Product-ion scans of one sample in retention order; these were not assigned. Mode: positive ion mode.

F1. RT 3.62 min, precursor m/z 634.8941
strong (>30%): 89.059 133.086 177.111 633.341 634.901
medium (5-30%): 131.072 134.092 144.078 199.129 221.142 232.134 243.155 274.174 283.183 284.145 293.175 296.187 342.697 416.211 420.984 423.182 433.362 471.799 480.088 486.295 499.078 519.821 592.539 595.815 608.191 622.857 626.841 631.319 631.890 632.302 633.248

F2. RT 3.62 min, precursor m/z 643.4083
strong (>30%): 89.062 133.085 177.112 634.894 635.407 637.373 643.409
medium (5-30%): 87.043 115.085 135.095 144.073 155.074 210.117 221.136 241.111 241.151 243.119 245.096 246.093 254.140 276.165 291.112 295.702 317.699 362.809 461.061 501.241 583.464 590.879 602.021 604.864 626.387 635.900 637.873 640.988 641.327

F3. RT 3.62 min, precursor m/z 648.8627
strong (>30%): 89.059 210.118 645.887 646.385 646.893 648.868
medium (5-30%): 133.084 144.084 166.089 177.111 211.117 254.143 258.949 267.155 281.077 298.183 298.685 320.181 342.703 368.194 476.790 479.255 485.940 496.219 530.287 553.323 599.322 615.869 631.758 634.893 637.381 637.869 638.396 645.325 645.740 646.844

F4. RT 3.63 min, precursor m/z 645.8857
strong (>30%): 89.061 133.086 177.113 634.885 637.368 637.875 643.410 643.909 644.012 645.895
medium (5-30%): 87.045 124.081 144.079 146.099 155.101 167.094 201.114 210.115 243.145 254.142 265.166 287.708 309.193 318.209 331.180 353.208 515.811 546.343 592.936 626.380 626.888 635.387 635.893 636.399 638.364 644.332

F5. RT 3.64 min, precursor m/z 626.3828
strong (>30%): 623.031 624.032
medium (5-30%): 133.086 245.935 541.003 622.028
weak (<5%): 89.058 177.107 204.979 221.137 246.920 247.930 248.913 267.940 289.949 351.955 478.992 540.006 624.372

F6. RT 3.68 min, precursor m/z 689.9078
strong (>30%): 689.918
medium (5-30%): 89.062 117.089 131.002 131.069 133.086 144.078 166.091 175.095 178.111 199.126 209.105 221.133 267.949 272.940 283.175 302.885 321.059 361.728 370.141 375.176 393.197 567.146 602.018 639.350 640.371 667.514 670.363 674.326 678.905 679.437 680.720 681.396 681.898 687.448 687.923

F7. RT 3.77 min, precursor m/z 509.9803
strong (>30%): 133.087 177.112
medium (5-30%): 80.054 89.060 90.069 103.067 111.070 124.080 136.116 144.070 155.098 166.089 188.103 190.124 195.130 208.098 210.113 215.106 215.131 216.097 221.135 232.126 235.788 256.220 257.054 265.163 286.162 295.694 340.167 380.207 436.228 463.141 487.228 490.929 492.399 505.952

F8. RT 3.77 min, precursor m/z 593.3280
strong (>30%): 343.165 344.170 591.318
medium (5-30%): 345.170 468.245 470.261 593.331
weak (<5%): 132.121 166.086 211.126 212.131 225.140 265.130 270.129 285.158 440.958 464.142 500.715

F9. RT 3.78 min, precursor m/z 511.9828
strong (>30%): 89.061 133.087 177.110 215.125 497.296
medium (5-30%): 80.950 122.075 131.065 146.093 155.086 155.098 158.927 166.088 180.020 180.049 188.101 191.095 191.792 195.120 199.128 228.974 251.716 254.135 259.167 273.118 277.103 279.819 282.688 283.174 305.166 350.180 357.040 390.961 419.229 464.265 479.287

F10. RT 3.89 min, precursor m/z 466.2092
strong (>30%): 207.091 235.099 306.173 352.178
medium (5-30%): 101.004 143.081 152.060 165.070 166.077 176.065 178.077 180.082 184.198 191.075 192.063 196.076 208.098 208.237 233.090 236.967 307.187 307.957 334.918 349.124 353.186 354.837 370.084 397.139 416.245 420.178 436.683 442.132 446.912 448.195 456.695 464.429

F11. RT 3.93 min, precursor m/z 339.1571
strong (>30%): 339.155
medium (5-30%): 83.051 119.001 123.081 126.010 151.093 159.078 206.051 206.120 207.096 219.085 222.936 235.097 239.869 245.160 250.937 252.776 296.992 297.147 304.936 312.993 317.945 322.396 326.037 337.075 337.102

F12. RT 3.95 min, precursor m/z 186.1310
strong (>30%): 163.115
medium (5-30%): 75.026 77.006 97.067 99.046 121.067 127.093 145.102 167.144 172.876 181.127 181.945

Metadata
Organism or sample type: Homo sapiens
MS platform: maXis
Study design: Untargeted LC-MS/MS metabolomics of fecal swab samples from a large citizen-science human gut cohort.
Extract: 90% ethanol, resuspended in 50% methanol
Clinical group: unhealthy (not otherwise specified)
Material: feces
Dataset: AmericanGut3K dataset
